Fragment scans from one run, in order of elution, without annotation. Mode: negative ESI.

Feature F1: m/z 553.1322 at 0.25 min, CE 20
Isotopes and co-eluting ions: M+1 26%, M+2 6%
[
148.0457 688
150.0291 348
161.0256 773
161.0419 646
165.0549 405
166.0539 575
346.0468 397
387.0758 497
443.1266 1000
443.1424 312
444.1261 376
467.0757 326
487.1598 589
507.2115 348
]

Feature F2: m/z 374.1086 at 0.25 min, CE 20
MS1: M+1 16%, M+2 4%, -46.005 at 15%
[
105.0335 265
129.0294 265
135.0322 603
159.0569 1000
164.0140 691
205.0648 588
239.0598 294
307.0256 500
313.0602 397
328.0944 456
362.1291 427
]

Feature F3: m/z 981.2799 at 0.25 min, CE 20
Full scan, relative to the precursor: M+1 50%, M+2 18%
[
161.0220 245
161.0345 47
166.0247 36
203.0380 52
285.0618 51
324.0891 63
443.1257 357
443.1503 215
444.1398 50
490.1336 1000
491.1618 147
614.1701 95
981.2658 37
]

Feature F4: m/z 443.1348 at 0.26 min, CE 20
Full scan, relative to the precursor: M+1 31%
[
119.0485 269
133.0289 247
134.0330 44
135.0427 140
161.0235 1000
162.0257 138
179.0348 114
323.0772 103
443.1353 82
]

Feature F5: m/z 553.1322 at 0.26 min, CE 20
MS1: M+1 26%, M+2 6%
[
161.0256 695
162.0288 288
166.0472 215
179.0328 489
283.0309 196
323.0666 1000
374.0531 228
377.0319 343
402.0349 315
407.1559 151
443.1449 498
444.1360 247
490.1266 676
492.1795 256
]

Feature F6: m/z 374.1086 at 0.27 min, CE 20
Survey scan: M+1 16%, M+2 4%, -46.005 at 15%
[
124.9609 1000
135.0338 336
135.0459 346
137.0231 260
139.0420 202
150.9979 212
151.0378 192
178.0334 731
179.9948 212
189.0239 346
232.0347 231
237.0130 192
267.0616 346
342.1042 183
]

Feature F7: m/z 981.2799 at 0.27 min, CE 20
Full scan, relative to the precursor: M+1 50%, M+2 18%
[
161.0220 253
180.0453 46
323.0929 80
324.0760 65
436.2338 56
443.1356 560
444.1335 156
490.1310 1000
491.1446 96
500.4941 52
529.0854 79
540.0955 205
677.0987 43
819.2034 51
]

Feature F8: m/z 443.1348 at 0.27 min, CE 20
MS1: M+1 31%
[
119.0489 205
133.0275 263
134.0318 40
135.0442 140
161.0231 1000
162.0266 104
177.0541 30
179.0348 130
221.0421 33
323.0759 108
443.1339 81
]

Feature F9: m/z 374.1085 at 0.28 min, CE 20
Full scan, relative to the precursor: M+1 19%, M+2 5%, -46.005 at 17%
[
137.0195 353
141.0320 196
180.0238 177
211.0359 1000
227.1222 235
280.0159 235
295.1054 814
347.0492 314
]

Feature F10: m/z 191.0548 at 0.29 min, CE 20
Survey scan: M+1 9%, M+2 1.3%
[
108.0191 957
109.0296 1000
121.0325 455
122.0391 330
127.0370 818
137.0263 898
149.0215 205
173.0383 227
176.9890 375
]

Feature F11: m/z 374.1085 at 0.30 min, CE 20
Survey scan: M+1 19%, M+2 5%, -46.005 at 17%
[
228.0421 1000
241.0942 525
269.0758 975
]

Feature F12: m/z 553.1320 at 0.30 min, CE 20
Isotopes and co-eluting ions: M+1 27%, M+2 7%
[
109.0281 313
150.0314 537
164.0499 880
187.0336 463
190.0535 299
201.0616 299
243.0065 806
271.0900 418
287.0598 746
323.0623 1000
365.0674 328
423.0891 418
437.0980 448
443.1400 313
]

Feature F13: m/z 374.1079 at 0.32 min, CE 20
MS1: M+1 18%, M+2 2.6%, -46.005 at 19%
[
145.0284 428
153.0972 238
163.0412 250
167.0392 393
189.0017 333
212.0345 250
244.1374 310
253.0962 214
265.0488 440
268.0689 393
291.1035 286
355.1194 1000
358.0155 286
]

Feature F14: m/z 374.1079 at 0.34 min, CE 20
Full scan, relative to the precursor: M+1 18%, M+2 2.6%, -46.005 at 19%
[
213.1416 667
218.0589 1000
255.0549 633
]

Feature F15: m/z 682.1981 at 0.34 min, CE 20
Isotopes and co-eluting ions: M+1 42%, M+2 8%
[
191.0586 882
221.0495 518
281.0650 518
306.1097 729
323.0801 600
337.1467 294
443.1277 537
463.1056 518
491.1254 341
491.1425 808
492.1336 435
605.0682 1000
633.0847 424
682.2063 977
]

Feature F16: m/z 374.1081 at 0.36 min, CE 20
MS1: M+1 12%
[
154.0186 368
189.0181 631
191.0605 1000
]

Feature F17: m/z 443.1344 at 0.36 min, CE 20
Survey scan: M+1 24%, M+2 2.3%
[
119.0495 248
120.0510 32
133.0283 198
134.0330 63
135.0445 132
161.0234 1000
162.0270 95
179.0328 74
300.0328 54
301.0333 31
323.0763 78
443.1360 98
]

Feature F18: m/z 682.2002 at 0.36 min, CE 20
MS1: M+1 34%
[
161.0231 1000
161.0381 246
162.0172 175
167.0312 158
177.0519 158
191.0450 438
193.0584 175
211.0035 193
251.0550 158
324.0887 158
433.2509 421
443.1237 219
490.0825 202
]

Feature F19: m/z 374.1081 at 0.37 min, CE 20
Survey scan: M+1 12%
[
148.0584 245
157.0271 202
176.0346 372
195.9224 585
244.9848 234
285.1146 287
317.0216 1000
]

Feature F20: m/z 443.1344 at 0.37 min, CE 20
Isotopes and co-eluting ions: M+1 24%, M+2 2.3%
[
119.0500 285
120.0500 39
133.0299 114
134.0322 32
135.0436 72
161.0239 1000
162.0251 103
163.0279 31
179.0356 60
221.0432 43
221.0536 31
300.0206 38
323.0735 189
443.1392 62
]

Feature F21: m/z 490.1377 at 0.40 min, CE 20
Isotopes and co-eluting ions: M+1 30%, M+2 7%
[
119.0529 49
147.0453 43
160.0681 99
161.0246 1000
162.0318 543
163.0237 54
166.0561 88
167.0295 43
178.0277 213
179.0357 102
300.9419 72
324.0834 142
357.9803 67
443.1324 100
]

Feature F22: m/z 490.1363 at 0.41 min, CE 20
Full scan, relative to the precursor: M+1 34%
[
119.0518 395
133.0314 411
135.0378 613
161.0123 210
161.0284 1000
162.0245 508
195.1483 266
221.0392 532
285.7301 202
319.8083 161
335.8050 298
443.1282 177
]

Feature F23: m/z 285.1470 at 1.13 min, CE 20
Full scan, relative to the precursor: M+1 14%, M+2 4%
[
130.0746 390
140.9682 760
148.0127 181
171.0703 146
171.0818 286
175.0359 174
187.0698 153
188.0774 237
200.0378 384
215.0641 756
215.0761 1000
215.1621 397
216.0863 593
225.8979 230
]

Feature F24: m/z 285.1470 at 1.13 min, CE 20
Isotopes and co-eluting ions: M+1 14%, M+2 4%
[
105.0341 276
143.0506 103
148.0132 89
148.0542 232
159.0408 227
161.0280 143
171.0863 1000
186.0262 123
199.0500 192
202.0596 123
215.0757 724
216.1169 163
228.0634 99
257.1478 133
]

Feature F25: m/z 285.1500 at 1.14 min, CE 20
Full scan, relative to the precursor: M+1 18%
[
100.9190 318
105.0402 375
123.0400 295
143.0832 295
158.0383 273
159.0439 477
171.0769 920
171.0906 557
175.0359 284
178.8409 284
186.0679 750
201.0525 1000
213.0484 284
215.0735 807
]

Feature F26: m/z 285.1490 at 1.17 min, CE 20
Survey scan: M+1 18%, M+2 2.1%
[
147.0022 702
157.0622 291
159.0821 492
170.0764 261
171.0751 216
171.0841 765
174.0681 746
175.0736 470
185.0211 246
187.0457 425
213.0556 381
215.0659 1000
216.0748 455
229.1571 246
]

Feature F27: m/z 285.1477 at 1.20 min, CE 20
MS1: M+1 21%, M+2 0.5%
[
147.0085 167
171.0703 160
171.0834 729
172.0823 160
174.0674 458
175.0471 250
213.0585 625
214.0556 167
215.0601 1000
215.0786 564
216.0664 229
216.0792 229
258.1633 396
285.1465 625
]

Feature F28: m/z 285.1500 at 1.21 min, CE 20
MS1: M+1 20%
[
148.0120 549
170.0708 725
171.0408 308
171.0757 1000
171.0915 703
172.0926 330
174.0611 406
186.8516 275
198.0308 428
215.0682 297
215.0943 242
217.0678 264
232.8643 286
285.1465 615
]

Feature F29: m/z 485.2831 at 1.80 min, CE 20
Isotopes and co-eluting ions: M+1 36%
[
280.1254 15
280.1417 29
405.2737 17
421.3048 29
422.3149 21
429.2142 32
438.1277 35
455.2304 24
469.2514 143
470.2391 22
470.2692 60
471.2553 16
471.2903 11
485.2861 1000
]

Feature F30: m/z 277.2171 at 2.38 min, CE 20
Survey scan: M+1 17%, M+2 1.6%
[
139.1799 679
176.8474 679
178.8508 714
226.8670 1000
]

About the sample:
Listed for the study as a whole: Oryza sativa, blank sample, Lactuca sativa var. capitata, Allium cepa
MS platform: Waters Xevo G2 Q-Tof
This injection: tissue: fruit; organism: Lindera praecox
Study: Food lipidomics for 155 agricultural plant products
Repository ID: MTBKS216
